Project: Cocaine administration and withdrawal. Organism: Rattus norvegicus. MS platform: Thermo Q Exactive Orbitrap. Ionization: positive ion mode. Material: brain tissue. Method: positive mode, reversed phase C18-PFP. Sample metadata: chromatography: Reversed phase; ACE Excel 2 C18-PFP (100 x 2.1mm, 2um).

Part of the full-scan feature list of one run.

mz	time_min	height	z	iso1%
80.3	3.42	4.6e4	-	-
104.3	3.42	3.8e4	-	-
330.0	3.42	3.7e4	-	-
164.2	3.42	3.4e4	-	-
747.7	3.42	3.3e4	-	-
996.5	3.42	3.0e4	-	-
94.3	3.42	3.0e4	-	-
250.0	3.42	2.9e4	-	-
206.1	3.42	2.6e4	-	-
690.8	3.42	2.4e4	-	-
692.3	3.42	2.4e4	1	50
355.1	3.43	4.0e4	-	-
953.8	3.43	3.1e4	-	-
676.1	3.43	6.3e4	1	28
372.2	3.43	3.4e4	-	-
726.3	3.43	2.9e4	-	-
377.1	3.44	5.0e4	-	-
209.0	3.44	3.6e4	-	-
901.4	3.44	3.3e4	1	60
638.3	3.44	2.8e4	-	-
469.2	3.45	8.1e4	-	-
263.3	3.45	3.6e4	-	-
952.6	3.45	2.6e4	-	-
269.1	3.45	2.4e4	-	-
187.0	3.46	7.3e4	-	-
870.2	3.46	4.8e4	1	54
131.2	3.46	3.2e4	-	-
725.6	3.47	6.0e4	-	-
337.7	3.47	4.9e4	1	37
326.6	3.47	4.8e4	-	-
318.2	3.47	4.6e4	-	-
258.1	3.47	3.5e4	-	-
870.4	3.47	2.8e4	1	46
821.8	3.48	3.6e4	-	-
635.4	3.48	2.5e4	-	-
757.1	3.48	2.4e4	-	-
166.2	3.48	1.2e5	-	-
446.9	3.48	7.7e4	-	-
450.9	3.48	4.4e4	-	-
884.4	3.48	3.4e4	1	66
617.7	3.48	2.6e4	-	-
765.8	3.48	2.5e4	-	-
770.4	3.48	2.5e4	-	-
99.1	3.48	2.4e4	-	-
849.9	3.49	1.2e5	-	-
448.8	3.49	1.0e5	-	-
606.8	3.49	8.9e4	-	-
352.2	3.49	7.1e4	-	-
447.9	3.49	6.8e4	-	-
449.8	3.49	6.2e4	-	-
313.0	3.49	6.1e4	-	-
759.1	3.49	4.3e4	-	-
708.5	3.49	4.1e4	-	-
657.5	3.49	3.9e4	-	-
767.6	3.49	3.7e4	-	-
427.2	3.49	3.7e4	-	-
760.2	3.49	3.6e4	-	-
902.9	3.49	3.5e4	-	-
784.6	3.49	3.4e4	1	49
428.3	3.49	3.2e4	-	-
688.5	3.49	3.0e4	-	-
706.5	3.49	2.6e4	-	-
417.2	3.49	2.5e4	-	-
728.7	3.49	2.5e4	-	-
745.4	3.49	2.4e4	-	-
639.3	3.49	2.4e4	-	-
445.9	3.50	1.1e5	-	-
604.8	3.50	1.0e5	-	-
766.9	3.50	9.5e4	-	-
605.8	3.50	8.8e4	-	-
603.8	3.50	7.9e4	-	-
777.5	3.50	6.3e4	-	-
607.8	3.50	6.0e4	1	59
424.2	3.50	5.4e4	-	-
330.4	3.50	4.9e4	-	-
775.5	3.50	4.7e4	-	-
133.2	3.50	4.7e4	-	-
359.1	3.50	4.4e4	-	-
314.0	3.50	4.4e4	-	-
381.4	3.50	4.2e4	-	-
764.3	3.50	4.1e4	1	51
316.0	3.50	4.1e4	-	-
426.3	3.50	4.1e4	-	-
836.0	3.50	3.9e4	-	-
580.1	3.50	3.7e4	-	-
270.1	3.50	3.6e4	-	-
617.0	3.50	3.6e4	-	-
709.0	3.50	3.3e4	-	-
353.3	3.50	3.3e4	-	-
585.0	3.50	2.9e4	-	-
456.5	3.50	2.9e4	-	-
733.6	3.50	2.6e4	1	52
737.6	3.50	1.2e5	-	-
255.2	3.50	1.1e5	1	26
602.8	3.50	1.1e5	-	-
136.2	3.50	1.0e5	-	-
202.2	3.50	1.0e5	-	-
250.1	3.50	9.6e4	-	-
314.9	3.50	8.7e4	-	-
382.0	3.50	8.4e4	-	-
683.5	3.50	7.0e4	-	-
331.1	3.50	6.4e4	-	-
768.6	3.50	5.8e4	-	-
579.0	3.50	5.7e4	-	-
425.2	3.50	5.7e4	-	-
312.0	3.50	5.3e4	-	-
777.8	3.50	5.1e4	-	-
436.8	3.50	5.0e4	1	47
298.0	3.50	4.3e4	-	-
332.2	3.50	4.2e4	-	-
468.9	3.50	4.1e4	-	-
632.5	3.50	3.9e4	1	36
415.2	3.50	3.8e4	-	-
901.5	3.50	3.7e4	1	42
773.9	3.50	3.3e4	-	-
592.0	3.50	3.2e4	-	-
467.8	3.50	3.2e4	-	-
564.1	3.50	3.1e4	-	-
861.9	3.50	2.8e4	-	-
319.2	3.50	2.7e4	-	-
241.0	3.50	2.7e4	-	-
774.8	3.50	2.7e4	-	-
563.1	3.50	2.6e4	-	-
999.5	3.50	2.6e4	-	-
984.2	3.50	2.4e4	-	-
667.7	3.50	2.4e4	-	-
179.3	3.51	9.6e4	-	-
134.3	3.51	7.7e4	-	-
423.2	3.51	6.2e4	-	-
592.8	3.51	5.4e4	-	-
602.0	3.51	4.9e4	-	-
850.3	3.51	4.2e4	-	-
884.2	3.51	3.9e4	-	-
358.3	3.51	3.6e4	-	-
215.1	3.51	3.4e4	-	-
240.0	3.51	3.0e4	-	-
444.7	3.51	2.9e4	-	-
736.9	3.51	2.7e4	-	-
375.2	3.51	2.7e4	-	-
809.3	3.51	2.5e4	-	-
630.0	3.51	2.4e4	1	41
445.0	3.52	5.0e4	-	-
329.6	3.52	4.2e4	-	-
289.1	3.52	3.5e4	-	-
611.8	3.52	2.7e4	-	-
320.5	3.52	2.4e4	-	-
117.2	3.52	4.4e4	-	-
947.6	3.52	3.5e4	-	-
670.6	3.52	2.7e4	-	-
350.3	3.52	2.7e4	-	-
793.2	3.52	2.5e4	-	-
214.0	3.53	9.1e4	-	-
710.6	3.53	6.1e4	-	-
718.6	3.53	4.2e4	-	-
329.3	3.53	3.4e4	-	-
711.1	3.53	3.0e4	-	-
330.1	3.53	2.8e4	-	-
810.4	3.53	2.7e4	-	-
626.0	3.54	7.4e4	-	-
260.1	3.54	7.1e4	-	-
834.7	3.54	5.3e4	1	41
626.8	3.54	5.2e4	1	13
140.2	3.54	3.2e4	-	-
810.2	3.54	2.9e4	-	-
700.1	3.54	2.6e4	-	-
696.4	3.54	1.2e5	1	35
348.7	3.54	1.1e5	-	-
340.2	3.54	5.3e4	-	-
666.8	3.55	6.0e4	-	-
360.0	3.55	3.5e4	-	-
188.0	3.55	3.5e4	-	-
80.3	3.55	3.4e4	-	-
776.6	3.55	3.1e4	-	-
299.1	3.55	2.8e4	-	-
390.3	3.56	9.4e4	1	35
218.0	3.56	6.4e4	-	-
618.7	3.56	4.9e4	1	43
388.4	3.56	3.2e4	-	-
969.8	3.56	2.4e4	-	-
186.1	3.57	1.1e5	-	-
416.3	3.57	8.2e4	-	-
399.3	3.57	5.5e4	1	25
226.1	3.57	3.4e4	-	-
287.1	3.57	3.5e4	-	-
621.2	3.57	2.4e4	1	54
208.0	3.58	6.7e4	-	-
225.0	3.58	3.2e4	-	-
994.9	3.59	8.7e4	-	-
344.2	3.59	4.9e4	1	37
870.6	3.59	3.4e4	-	-
468.1	3.59	3.0e4	-	-
496.4	3.59	2.7e4	-	-
343.2	3.59	1.2e5	-	-
346.2	3.59	4.3e4	-	-
372.3	3.59	4.2e4	-	-
347.3	3.59	3.0e4	-	-
348.2	3.59	2.4e4	-	-
204.2	3.60	1.2e5	-	-
306.2	3.60	6.1e4	-	-
221.0	3.60	2.9e4	-	-
362.2	3.61	5.0e4	-	-
690.8	3.61	4.2e4	-	-
369.4	3.61	3.3e4	-	-
840.0	3.61	3.2e4	-	-
888.4	3.61	2.6e4	-	-
786.4	3.61	2.5e4	-	-
818.9	3.61	2.5e4	-	-
370.9	3.62	1.0e5	-	-
740.4	3.62	6.5e4	1	63
691.1	3.62	6.5e4	-	-
831.9	3.62	3.7e4	1	47
853.0	3.62	3.0e4	-	-
834.1	3.62	2.7e4	-	-
438.3	3.62	6.5e4	1	17
884.3	3.62	4.0e4	-	-
833.5	3.62	3.9e4	-	-
861.3	3.63	1.1e5	-	-
304.2	3.63	5.0e4	1	28
377.2	3.63	4.0e4	1	31
749.7	3.63	3.0e4	-	-
92.3	3.63	3.0e4	-	-
162.1	3.64	5.3e4	-	-
683.5	3.64	2.4e4	-	-
145.2	3.65	1.1e5	-	-
518.4	3.65	4.6e4	1	26
858.2	3.65	3.2e4	-	-
125.2	3.65	2.9e4	-	-
251.2	3.65	2.4e4	-	-
273.2	3.66	5.1e4	-	-
268.0	3.66	4.2e4	-	-
235.1	3.66	3.7e4	-	-
329.9	3.66	2.8e4	-	-
123.1	3.66	2.6e4	-	-
910.8	3.66	2.4e4	-	-
394.3	3.67	3.9e4	-	-
158.2	3.67	2.6e4	-	-
384.3	3.67	5.9e4	1	22
352.3	3.67	5.8e4	1	24
784.4	3.67	5.2e4	1	50
392.7	3.68	9.3e4	-	-
460.4	3.68	5.8e4	1	38
345.2	3.68	4.9e4	-	-
403.6	3.68	4.7e4	-	-
346.2	3.68	3.9e4	-	-
287.2	3.68	2.7e4	-	-
837.0	3.69	5.0e4	-	-
141.2	3.69	3.1e4	-	-
443.3	3.69	3.0e4	-	-
669.4	3.69	9.3e4	-	-
540.5	3.69	4.7e4	1	22
121.1	3.69	3.1e4	-	-
176.1	3.69	2.5e4	-	-
927.0	3.69	2.5e4	-	-
673.9	3.69	2.5e4	-	-
184.0	3.70	4.9e4	-	-
901.8	3.71	3.3e4	-	-
906.6	3.71	3.1e4	1	39
912.8	3.71	2.9e4	-	-
382.1	3.71	2.5e4	-	-
877.4	3.71	2.5e4	-	-
913.2	3.72	6.9e4	1	52
905.0	3.72	4.7e4	-	-
314.0	3.72	3.5e4	-	-
330.3	3.72	6.8e4	-	-
318.2	3.72	3.9e4	-	-
924.8	3.72	3.4e4	-	-
952.0	3.72	3.0e4	-	-
865.5	3.72	2.9e4	-	-
316.1	3.72	2.7e4	-	-
394.4	3.73	1.2e5	-	-
414.6	3.73	9.7e4	-	-
431.0	3.73	9.3e4	1	41
490.0	3.73	8.4e4	1	47
998.6	3.73	7.7e4	1	67
396.0	3.73	7.5e4	-	-
401.2	3.73	7.0e4	-	-
415.2	3.73	6.5e4	-	-
363.2	3.73	6.2e4	-	-
312.9	3.73	6.1e4	-	-
409.2	3.73	5.9e4	-	-
416.5	3.73	5.8e4	-	-
426.1	3.73	5.7e4	-	-
833.5	3.73	5.4e4	1	23
942.1	3.73	4.3e4	-	-
399.1	3.73	4.1e4	-	-
557.7	3.73	4.0e4	-	-
467.1	3.73	3.9e4	-	-
443.9	3.73	3.6e4	-	-
482.3	3.73	3.5e4	-	-
402.1	3.73	3.5e4	-	-
364.2	3.73	3.2e4	1	34
860.9	3.73	3.2e4	-	-
479.0	3.73	2.9e4	-	-
373.1	3.73	2.6e4	-	-
398.2	3.73	2.6e4	-	-
459.3	3.73	2.6e4	-	-
412.2	3.73	2.5e4	-	-
429.9	3.74	1.2e5	-	-
395.2	3.74	1.0e5	-	-
407.0	3.74	8.2e4	-	-
406.2	3.74	7.0e4	-	-
359.2	3.74	6.6e4	-	-
408.1	3.74	5.8e4	-	-
190.0	3.74	4.8e4	-	-
477.2	3.74	4.7e4	-	-
290.0	3.74	4.3e4	-	-
562.6	3.74	4.1e4	1	59
312.2	3.74	3.9e4	-	-
374.2	3.74	3.0e4	-	-
328.1	3.74	2.9e4	-	-
322.1	3.74	2.9e4	-	-
321.3	3.74	2.5e4	-	-
292.1	3.74	2.5e4	-	-
388.1	3.74	2.4e4	-	-
531.5	3.74	2.4e4	-	-
361.2	3.74	7.9e4	-	-
346.3	3.74	6.4e4	1	39
360.2	3.74	6.3e4	-	-
562.3	3.74	4.7e4	-	-
828.6	3.74	3.4e4	-	-
858.5	3.74	3.2e4	1	82
387.2	3.74	3.0e4	-	-
863.6	3.74	2.9e4	-	-
794.2	3.74	2.7e4	-	-
856.0	3.74	2.5e4	-	-
283.1	3.74	2.4e4	-	-
378.0	3.75	1.1e5	-	-
377.1	3.75	1.0e5	-	-
345.2	3.75	9.2e4	-	-
379.0	3.75	5.6e4	1	25
774.2	3.75	4.3e4	-	-
362.2	3.75	3.9e4	-	-
854.2	3.75	3.8e4	-	-
853.2	3.75	3.5e4	-	-
805.1	3.75	3.4e4	-	-
960.1	3.75	3.4e4	-	-
868.7	3.75	3.0e4	1	64
864.3	3.75	2.8e4	-	-
376.1	3.76	7.8e4	-	-
276.2	3.76	4.1e4	-	-
981.2	3.76	3.9e4	-	-
882.1	3.76	3.0e4	-	-
333.2	3.76	3.0e4	-	-
907.3	3.76	2.4e4	-	-
185.2	3.76	9.7e4	-	-
890.1	3.76	7.6e4	-	-
898.4	3.76	7.6e4	1	73
962.7	3.76	4.0e4	1	61
832.5	3.76	3.9e4	-	-
937.4	3.76	2.4e4	-	-
94.3	3.76	2.4e4	-	-
86.5	3.76	2.4e4	-	-
375.2	3.77	5.9e4	-	-
909.5	3.77	5.5e4	1	54
954.8	3.77	4.5e4	-	-
250.1	3.77	4.1e4	-	-
959.4	3.77	4.1e4	1	75
927.9	3.77	3.6e4	-	-
917.8	3.77	3.5e4	-	-
949.3	3.77	2.9e4	-	-
786.0	3.77	2.4e4	-	-
95.3	3.78	7.8e4	-	-
584.4	3.78	6.3e4	1	35
504.5	3.78	5.3e4	-	-
900.5	3.78	5.0e4	-	-
910.2	3.78	4.9e4	-	-
798.7	3.78	3.7e4	1	78
797.5	3.78	3.5e4	-	-
954.3	3.78	2.9e4	1	63
392.2	3.78	2.7e4	-	-
983.8	3.78	2.7e4	-	-
716.2	3.78	2.5e4	-	-
447.7	3.78	6.6e4	1	38
428.2	3.78	3.9e4	-	-
429.1	3.78	3.0e4	-	-
872.5	3.78	2.8e4	-	-
436.8	3.79	1.1e5	-	-
852.3	3.79	4.4e4	-	-
313.1	3.80	5.8e4	-	-
212.4	3.80	4.0e4	-	-
314.2	3.80	3.1e4	-	-
437.4	3.80	2.4e4	-	-
879.0	3.81	5.0e4	-	-
230.1	3.82	5.6e4	-	-
902.7	3.82	4.8e4	-	-
891.1	3.83	7.8e4	-	-
896.7	3.83	7.2e4	1	59
193.2	3.83	7.1e4	-	-
606.5	3.83	6.4e4	1	21
340.3	3.83	5.6e4	-	-
526.3	3.83	4.1e4	-	-
904.2	3.83	4.0e4	-	-
490.3	3.83	4.0e4	1	34
363.1	3.83	3.0e4	-	-
213.2	3.83	2.5e4	-	-
929.7	3.83	9.7e4	-	-
165.1	3.83	9.5e4	-	-
791.7	3.83	6.4e4	1	39
902.1	3.83	6.3e4	-	-
450.1	3.83	4.2e4	-	-
